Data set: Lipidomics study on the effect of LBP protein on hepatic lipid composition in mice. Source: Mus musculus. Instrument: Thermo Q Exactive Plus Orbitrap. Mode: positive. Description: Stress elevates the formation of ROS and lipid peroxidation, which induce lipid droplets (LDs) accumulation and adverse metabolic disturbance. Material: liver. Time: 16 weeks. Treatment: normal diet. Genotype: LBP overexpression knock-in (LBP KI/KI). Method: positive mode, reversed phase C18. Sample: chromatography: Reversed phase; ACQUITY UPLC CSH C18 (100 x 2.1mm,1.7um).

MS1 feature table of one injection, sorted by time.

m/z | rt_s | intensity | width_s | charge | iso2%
304.897 | 83 | 1.1e5 | 49 | - | -
254.249 | 83 | 7.8e4 | 34 | - | -
621.307 | 84 | 1.1e6 | 14 | 1 | -
361.275 | 84 | 1.1e6 | 14 | 1 | -
580.283 | 84 | 8.2e5 | 11 | 1 | 11
638.334 | 84 | 3.7e5 | 14 | 1 | -
603.296 | 84 | 3.5e5 | 12 | - | -
643.289 | 84 | 3.1e5 | 12 | 1 | -
382.318 | 84 | 1.5e5 | 12 | - | -
592.267 | 84 | 9.8e4 | 16 | - | -
589.132 | 84 | 9.5e4 | 49 | - | -
665.271 | 84 | 9.2e4 | 10 | - | -
570.285 | 86 | 1.0e6 | 16 | 1 | 7
380.097 | 86 | 4.4e5 | 5 | - | -
564.309 | 86 | 1.7e5 | 11 | 1 | -
304.286 | 86 | 9.5e4 | 11 | - | -
406.273 | 86 | 8.0e4 | 14 | - | -
597.307 | 87 | 9.7e4 | 12 | - | -
546.285 | 88 | 8.3e5 | 15 | 1 | -
556.282 | 88 | 6.5e5 | 11 | 1 | -
336.231 | 88 | 5.5e5 | 14 | - | -
290.285 | 88 | 3.8e5 | 11 | 1 | -
500.279 | 88 | 2.5e5 | 11 | - | -
337.275 | 88 | 2.1e5 | 17 | 1 | -
518.327 | 90 | 1.5e6 | 12 | 1 | 7
346.333 | 90 | 3.8e5 | 9 | 1 | -
390.359 | 90 | 1.0e5 | 8 | - | -
568.269 | 90 | 9.8e4 | 21 | - | -
270.244 | 90 | 8.8e4 | 83 | - | -
492.311 | 90 | 8.7e4 | 14 | - | -
388.255 | 90 | 8.1e4 | 33 | - | -
334.216 | 91 | 1.3e6 | 11 | 1 | 7
302.307 | 91 | 9.5e5 | 12 | 1 | -
340.296 | 91 | 1.0e5 | 23 | - | -
397.381 | 91 | 8.8e4 | 11 | - | -
674.286 | 91 | 7.3e4 | 7 | - | -
296.260 | 93 | 1.6e6 | 14 | 1 | -
318.242 | 93 | 7.7e5 | 15 | 1 | -
341.318 | 93 | 3.4e5 | 14 | 1 | -
488.361 | 93 | 3.3e5 | 12 | - | -
